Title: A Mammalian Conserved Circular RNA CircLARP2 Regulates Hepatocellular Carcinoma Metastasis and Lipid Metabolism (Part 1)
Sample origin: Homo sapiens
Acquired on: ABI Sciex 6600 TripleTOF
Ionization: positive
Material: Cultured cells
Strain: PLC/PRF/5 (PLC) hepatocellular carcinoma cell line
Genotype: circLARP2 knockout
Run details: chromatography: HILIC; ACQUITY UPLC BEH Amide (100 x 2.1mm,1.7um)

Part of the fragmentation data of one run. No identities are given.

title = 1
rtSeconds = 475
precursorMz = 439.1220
ProductMz  Abundance
---------------------
84.053     468
84.082     187
114.060    94
126.053    94
128.063    94
130.086    281
147.103    94
147.114    187
150.068    94
150.095    94
211.112    94
211.130    94
227.124    281
239.101    281
239.116    999
277.146    94
281.114    94
284.067    187
284.074    94
305.107    94
338.067    94
439.124    187
//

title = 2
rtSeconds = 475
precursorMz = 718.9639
ProductMz  Abundance
---------------------
70.061     59
86.089     59
275.105    59
296.949    59
314.959    917
329.013    59
426.983    999
588.927    59
602.950    59
602.971    59
616.161    59
718.972    117
//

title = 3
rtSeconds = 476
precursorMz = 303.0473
ProductMz  Abundance
---------------------
69.029     500
81.032     500
84.079     500
97.027     999
98.981     500
109.026    500
115.036    500
123.036    500
127.029    500
127.038    999
151.038    500
159.057    500
//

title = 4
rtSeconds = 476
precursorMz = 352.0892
ProductMz  Abundance
---------------------
86.093     666
88.023     333
97.032     333
108.048    333
126.050    333
140.080    666
176.077    333
184.063    333
184.078    999
204.084    333
220.078    333
256.974    333
//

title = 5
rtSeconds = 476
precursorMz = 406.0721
ProductMz  Abundance
---------------------
84.042     76
85.046     76
97.027     999
98.030     687
110.070    76
114.040    151
116.067    76
148.059    151
177.000    76
194.063    600
194.110    76
213.099    76
241.078    76
242.081    76
260.101    76
291.142    76
//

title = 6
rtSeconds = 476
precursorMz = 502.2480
ProductMz  Abundance
---------------------
70.067     333
72.076     333
97.027     333
129.096    333
136.062    333
220.074    333
222.120    333
226.146    333
244.164    999
272.172    999
451.241    333
484.213    333
484.232    333
//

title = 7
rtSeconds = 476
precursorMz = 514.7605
ProductMz  Abundance
---------------------
70.068     749
134.016    250
184.061    250
185.078    250
213.126    250
223.080    999
229.110    250
231.044    250
265.023    250
314.954    250
386.058    250
440.058    250
//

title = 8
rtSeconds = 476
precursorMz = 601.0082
ProductMz  Abundance
---------------------
86.092     333
155.082    333
175.120    333
178.067    333
212.091    333
213.109    333
310.177    666
407.202    999
407.210    999
407.242    999
426.974    666
427.012    999
504.259    333
504.278    333
504.306    333
//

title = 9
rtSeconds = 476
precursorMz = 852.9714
ProductMz  Abundance
---------------------
136.071    107
426.962    107
448.934    211
448.957    999
528.891    107
528.927    320
697.002    107
755.000    214
852.960    902
//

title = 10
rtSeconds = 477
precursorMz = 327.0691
ProductMz  Abundance
---------------------
70.060     333
97.023     666
98.026     333
98.984     999
112.052    333
115.066    666
142.051    333
153.062    333
195.078    333
215.018    333
251.046    333
//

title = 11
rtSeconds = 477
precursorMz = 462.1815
ProductMz  Abundance
---------------------
70.061     250
72.077     500
84.042     250
97.023     749
130.045    250
134.039    250
155.086    250
167.074    250
167.114    250
170.051    500
183.082    500
200.052    250
201.077    250
205.088    749
212.104    500
240.100    500
240.109    500
311.141    500
312.101    500
341.030    500
444.156    999
444.186    500
//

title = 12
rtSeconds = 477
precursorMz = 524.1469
ProductMz  Abundance
---------------------
120.062    400
136.059    599
199.075    400
232.081    599
288.060    200
395.089    200
395.101    599
395.123    999
395.137    400
426.266    200
428.029    200
428.055    200
506.325    200
524.149    400
//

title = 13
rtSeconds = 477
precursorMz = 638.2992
ProductMz  Abundance
---------------------
70.061     173
70.068     345
86.093     173
136.059    173
216.014    173
234.020    173
346.033    345
346.054    173
426.966    173
426.989    518
427.003    345
435.231    173
492.224    173
509.121    173
636.286    173
638.308    999
//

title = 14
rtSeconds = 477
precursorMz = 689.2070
ProductMz  Abundance
---------------------
70.063     999
86.090     999
104.047    999
323.147    999
427.994    999
671.247    999
//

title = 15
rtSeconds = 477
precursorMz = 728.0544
ProductMz  Abundance
---------------------
70.060     500
86.093     500
112.044    500
288.158    500
324.049    999
324.070    999
363.158    500
426.992    999
427.015    500
674.221    500
689.212    500
//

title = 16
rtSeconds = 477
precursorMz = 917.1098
ProductMz  Abundance
---------------------
226.079    155
612.067    619
692.085    155
806.079    464
895.383    155
917.105    999
//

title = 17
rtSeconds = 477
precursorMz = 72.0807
ProductMz  Abundance
---------------------
42.036     999
56.050     333
72.084     666
//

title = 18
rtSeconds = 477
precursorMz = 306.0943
ProductMz  Abundance
---------------------
46.062     999
70.062     500
74.011     500
84.048     500
130.046    500
131.043    500
136.063    999
145.061    500
//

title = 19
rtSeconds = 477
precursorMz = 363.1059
ProductMz  Abundance
---------------------
97.031     666
116.052    333
133.065    333
134.067    333
136.058    666
136.071    333
151.095    999
151.111    333
152.083    333
176.085    333
202.086    333
265.040    333
283.132    333
//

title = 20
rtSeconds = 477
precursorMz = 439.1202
ProductMz  Abundance
---------------------
70.065     500
81.033     250
84.053     999
97.027     250
126.057    250
126.066    500
128.062    250
150.059    250
209.098    250
211.116    500
239.121    999
245.075    250
266.054    500
284.072    500
323.117    250
385.120    250
421.123    250
439.121    250
//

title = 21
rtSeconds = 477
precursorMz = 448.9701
ProductMz  Abundance
---------------------
59.058     200
84.042     200
124.945    599
142.937    200
142.952    599
196.953    400
204.905    200
222.917    999
222.934    200
238.967    400
246.136    200
307.996    200
336.942    200
336.965    200
347.027    400
350.989    599
351.007    599
369.008    599
405.976    200
//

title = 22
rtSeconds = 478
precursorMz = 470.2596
ProductMz  Abundance
---------------------
82.062     67
84.078     999
136.059    67
159.075    67
173.114    67
177.041    135
209.116    67
226.162    67
298.055    67
324.022    67
330.913    67
337.210    135
470.256    410
//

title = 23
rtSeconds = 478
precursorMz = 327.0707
ProductMz  Abundance
---------------------
70.067     500
71.022     250
71.028     250
86.062     250
97.027     999
98.033     500
98.982     749
98.993     500
112.047    250
114.052    250
115.055    749
136.054    250
167.050    250
176.042    250
212.061    500
229.085    250
251.048    250
//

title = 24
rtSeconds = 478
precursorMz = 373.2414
ProductMz  Abundance
---------------------
70.061     400
84.083     599
88.071     200
88.081     200
96.045     200
96.062     400
98.980     200
100.071    400
100.082    200
128.065    200
129.094    200
158.085    400
162.064    400
170.070    200
195.076    200
198.089    200
226.157    200
229.060    200
245.147    400
260.031    200
343.226    400
373.242    999
//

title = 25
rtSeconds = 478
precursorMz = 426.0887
ProductMz  Abundance
---------------------
68.049     59
82.063     39
97.031     172
114.058    240
136.063    99
165.073    59
169.058    59
170.051    59
186.087    259
196.073    59
211.063    79
214.087    999
215.071    59
237.076    59
237.091    59
239.060    79
239.075    79
265.081    79
381.066    59
408.074    79
408.091    79
409.059    59
//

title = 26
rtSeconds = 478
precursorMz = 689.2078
ProductMz  Abundance
---------------------
70.061     50
136.072    100
372.187    50
449.241    50
547.246    50
627.361    50
671.327    50
687.037    50
689.212    999
//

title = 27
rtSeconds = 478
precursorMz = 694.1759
ProductMz  Abundance
---------------------
70.066     333
355.068    333
361.077    333
415.052    333
436.079    333
450.004    333
490.113    666
490.135    666
556.108    333
565.121    666
565.181    333
601.127    333
619.117    999
619.141    666
619.162    999
//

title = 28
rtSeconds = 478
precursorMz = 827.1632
ProductMz  Abundance
---------------------
70.060     139
97.026     277
292.984    139
308.028    139
355.174    139
404.994    277
405.019    277
406.027    277
484.984    277
485.990    139
675.078    277
675.104    277
712.012    139
809.982    277
810.021    415
810.065    277
810.125    999
810.153    689
810.185    139
//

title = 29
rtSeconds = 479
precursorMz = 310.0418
ProductMz  Abundance
---------------------
97.031     65
98.987     36
158.983    24
176.996    999
//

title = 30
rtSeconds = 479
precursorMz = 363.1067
ProductMz  Abundance
---------------------
88.030     250
133.058    250
134.065    250
151.101    999
152.047    250
176.994    500
185.048    250
231.070    250
247.116    250
363.109    500
//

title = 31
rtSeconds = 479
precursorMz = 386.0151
ProductMz  Abundance
---------------------
70.065     295
112.053    999
120.964    148
152.054    148
156.071    148
162.073    295
174.021    148
175.104    148
175.124    148
178.062    148
183.151    148
292.194    295
306.023    148
306.043    443
306.068    295
328.191    148
328.693    148
337.187    148
341.087    148
369.173    148
//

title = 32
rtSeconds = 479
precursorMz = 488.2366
ProductMz  Abundance
---------------------
129.102    500
136.051    500
136.066    999
213.003    500
244.145    500
244.160    500
244.176    999
292.980    500
341.118    500
373.212    500
470.173    500
//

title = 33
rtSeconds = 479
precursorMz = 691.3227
ProductMz  Abundance
---------------------
70.063     500
72.080     500
86.095     500
120.063    500
120.077    999
129.101    500
204.091    999
205.090    500
276.125    500
338.168    500
374.130    500
374.147    999
374.158    999
449.196    999
541.237    500
//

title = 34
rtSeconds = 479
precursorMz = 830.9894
ProductMz  Abundance
---------------------
426.995    999
506.945    175
506.967    87
521.283    87
684.840    87
733.401    87
825.044    87
831.000    175
//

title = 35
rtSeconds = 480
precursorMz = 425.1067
ProductMz  Abundance
---------------------
70.060     157
81.033     157
84.053     954
96.037     157
97.030     313
98.032     157
99.035     157
112.037    157
114.051    157
134.068    157
136.054    157
148.057    157
151.092    157
164.928    157
197.099    313
197.109    157
219.098    157
225.106    999
245.075    313
247.096    313
323.099    313
341.126    313
//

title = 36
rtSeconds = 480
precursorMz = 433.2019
ProductMz  Abundance
---------------------
70.061     250
84.075     250
129.105    500
154.064    250
157.106    250
158.085    250
175.120    749
221.072    250
241.072    500
245.081    250
304.155    250
313.107    250
397.176    500
398.184    250
415.178    250
415.204    500
416.192    500
433.196    999
//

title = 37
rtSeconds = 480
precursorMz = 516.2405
ProductMz  Abundance
---------------------
84.080     500
318.145    500
320.020    500
401.199    999
401.216    999
419.185    500
424.182    500
//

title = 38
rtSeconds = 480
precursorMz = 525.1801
ProductMz  Abundance
---------------------
120.048    666
136.062    666
259.089    333
296.942    333
298.067    333
312.933    333
329.016    999
343.106    333
347.016    333
388.157    333
396.109    333
426.963    333
426.980    666
427.021    666
//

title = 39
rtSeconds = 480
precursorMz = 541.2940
ProductMz  Abundance
---------------------
70.063     135
129.107    135
147.106    135
147.116    135
216.892    271
227.109    135
312.900    135
314.207    135
315.199    406
442.943    271
442.993    135
523.290    135
541.295    999
//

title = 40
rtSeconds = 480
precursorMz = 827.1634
ProductMz  Abundance
---------------------
405.008    333
809.973    333
810.041    333
810.097    999
810.173    666
820.400    333
//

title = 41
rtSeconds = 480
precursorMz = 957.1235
ProductMz  Abundance
---------------------
515.284    79
612.056    158
612.101    158
652.068    79
692.011    158
788.055    158
806.094    999
859.721    79
954.106    79
//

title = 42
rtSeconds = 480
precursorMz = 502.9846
ProductMz  Abundance
---------------------
72.081     116
97.027     999
170.062    116
176.981    116
227.060    116
273.028    116
274.970    116
307.022    116
485.123    116
//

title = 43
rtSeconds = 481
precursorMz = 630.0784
ProductMz  Abundance
---------------------
112.047    999
200.941    333
306.045    333
306.068    333
307.185    333
372.086    333
403.053    333
426.992    999
427.021    666
459.292    333
501.036    333
531.985    333
//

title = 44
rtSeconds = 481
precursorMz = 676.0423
ProductMz  Abundance
---------------------
86.097     999
104.053    333
129.099    666
146.063    666
174.066    333
184.063    333
226.151    333
232.089    666
314.949    333
330.052    999
334.003    333
371.179    333
384.161    333
394.924    333
399.234    666
400.091    333
431.986    333
432.004    666
450.001    999
529.988    999
530.007    999
626.013    666
//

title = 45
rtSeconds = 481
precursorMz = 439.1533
ProductMz  Abundance
---------------------
81.029     333
84.049     666
89.060     333
97.030     666
98.060     333
100.047    333
112.050    333
122.068    333
126.058    333
128.063    333
130.043    333
136.062    333
144.059    333
176.070    666
209.104    666
237.093    666
239.116    999
239.132    666
283.082    666
284.057    666
355.131    666
403.126    666
//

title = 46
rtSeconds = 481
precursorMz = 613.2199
ProductMz  Abundance
---------------------
86.095     91
152.056    91
171.077    136
177.030    91
204.076    91
231.037    227
235.019    91
248.082    91
288.074    136
306.067    136
306.090    136
308.082    136
308.101    136
340.080    91
355.057    91
381.093    182
422.081    136
484.120    999
510.142    136
538.106    182
538.151    136
595.143    136
//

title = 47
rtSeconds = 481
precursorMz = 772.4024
ProductMz  Abundance
---------------------
70.063     500
97.023     500
169.087    500
426.974    500
457.243    500
738.584    500
738.970    500
739.008    999
//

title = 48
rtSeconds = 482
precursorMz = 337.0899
ProductMz  Abundance
---------------------
70.057     46
70.065     46
81.044     92
97.028     139
100.075    92
108.054    231
117.101    46
124.037    92
124.050    46
125.044    139
125.080    999
175.120    46
193.052    46
238.906    139
301.053    46
337.094    46
//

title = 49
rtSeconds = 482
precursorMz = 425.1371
ProductMz  Abundance
---------------------
84.056     803
85.034     401
97.027     401
98.028     401
114.058    602
126.050    401
134.042    401
136.061    401
144.061    401
150.069    602
168.074    401
195.074    401
197.097    602
205.065    401
223.063    401
225.089    602
225.102    999
225.119    602
241.078    401
245.066    401
245.081    602
269.074    602
//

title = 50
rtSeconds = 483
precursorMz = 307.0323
ProductMz  Abundance
---------------------
58.991     200
72.077     799
84.042     200
89.006     200
97.028     999
112.017    200
113.027    200
114.039    200
116.011    400
140.017    999
168.010    200
176.990    200
186.022    599
197.028    200
214.015    200
215.063    599
243.037    799
//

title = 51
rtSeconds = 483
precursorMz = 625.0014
ProductMz  Abundance
---------------------
70.063     83
113.032    83
136.053    83
136.063    334
137.064    167
169.083    83
201.114    83
204.087    83
222.915    83
256.965    83
289.024    83
289.041    83
300.975    167
307.017    167
307.044    83
350.991    167
369.000    250
369.038    167
426.986    167
448.934    165
448.985    999
449.011    330
//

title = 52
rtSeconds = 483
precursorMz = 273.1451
ProductMz  Abundance
---------------------
56.048     999
70.062     999
72.081     999
128.067    999
180.098    999
//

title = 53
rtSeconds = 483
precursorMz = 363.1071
ProductMz  Abundance
---------------------
70.065     200
72.078     200
97.028     400
112.031    200
123.047    400
134.073    400
151.097    999
202.092    400
202.106    200
229.108    200
230.090    200
345.087    200
346.059    200
//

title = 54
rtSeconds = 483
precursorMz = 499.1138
ProductMz  Abundance
---------------------
146.019    500
152.047    500
177.032    999
194.039    500
194.053    500
219.106    500
231.035    500
231.050    500
249.061    500
267.052    999
324.067    999
370.067    500
370.086    500
424.073    500
//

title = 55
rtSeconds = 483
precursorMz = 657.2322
ProductMz  Abundance
---------------------
70.065     666
87.058     333
137.059    333
138.055    333
152.056    333
168.058    666
168.072    333
204.079    333
274.074    999
274.095    999
292.092    666
292.114    666
302.120    333
366.133    666
366.158    666
381.104    333
510.111    333
510.155    333
511.254    333
528.129    999
613.249    333
657.241    666
//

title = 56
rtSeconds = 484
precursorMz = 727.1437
ProductMz  Abundance
---------------------
102.053    101
130.077    101
130.088    202
147.113    999
550.904    101
//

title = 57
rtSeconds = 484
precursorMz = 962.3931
ProductMz  Abundance
---------------------
147.074    28
173.064    28
190.075    28
204.079    28
204.097    28
242.116    28
254.152    55
341.167    28
366.147    28
374.152    137
375.169    55
405.010    28
435.184    28
435.216    55
528.181    83
627.300    138
627.325    55
628.311    55
800.332    55
800.375    83
911.461    55
962.401    999
//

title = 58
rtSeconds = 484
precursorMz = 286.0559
ProductMz  Abundance
---------------------
70.065     999
86.095     999
108.052    999
209.000    999
//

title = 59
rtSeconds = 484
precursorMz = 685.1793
ProductMz  Abundance
---------------------
70.065     224
86.095     112
130.049    112
130.060    112
131.040    112
155.080    112
167.068    112
170.062    112
177.030    112
271.097    224
406.080    449
427.090    224
481.092    337
481.138    224
484.130    224
489.089    224
507.103    224
535.114    337
556.147    999
610.128    558
641.282    224
667.182    224
//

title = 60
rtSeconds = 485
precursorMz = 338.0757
ProductMz  Abundance
---------------------
60.081     47
84.047     47
86.095     78
98.981     78
104.107    999
107.086    31
120.015    47
125.002    62
126.066    47
155.001    47
166.056    47
166.069    62
181.029    47
184.072    149
240.093    31
240.901    31
258.092    31
258.108    31
258.119    31
320.055    47
//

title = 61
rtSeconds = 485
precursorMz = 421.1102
ProductMz  Abundance
---------------------
84.082     30
96.037     59
97.024     89
112.053    148
192.083    777
193.058    89
194.022    59
209.108    319
234.087    171
260.103    999
269.056    59
288.102    726
306.102    59
306.131    59
341.149    59
356.050    89
368.066    119
368.077    59
375.240    59
386.074    178
404.092    348
421.114    308
//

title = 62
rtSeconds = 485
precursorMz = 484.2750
ProductMz  Abundance
---------------------
58.063     7
84.078     41
130.049    10
131.048    10
131.054    7
145.061    7
177.031    19
208.996    7
211.022    10
231.046    22
235.006    7
235.018    21
235.038    7
351.243    74
355.078    34
368.241    7
369.240    26
369.256    20
409.104    10
482.773    10
484.278    999
//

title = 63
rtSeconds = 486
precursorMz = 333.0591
ProductMz  Abundance
---------------------
69.027     136
83.046     136
84.080     272
85.028     272
97.023     272
101.018    272
106.030    136
111.044    272
115.037    136
118.919    136
123.058    944
124.058    409
127.033    136
129.098    136
130.049    136
136.067    999
136.933    409
137.063    272
137.069    272
232.077    272
//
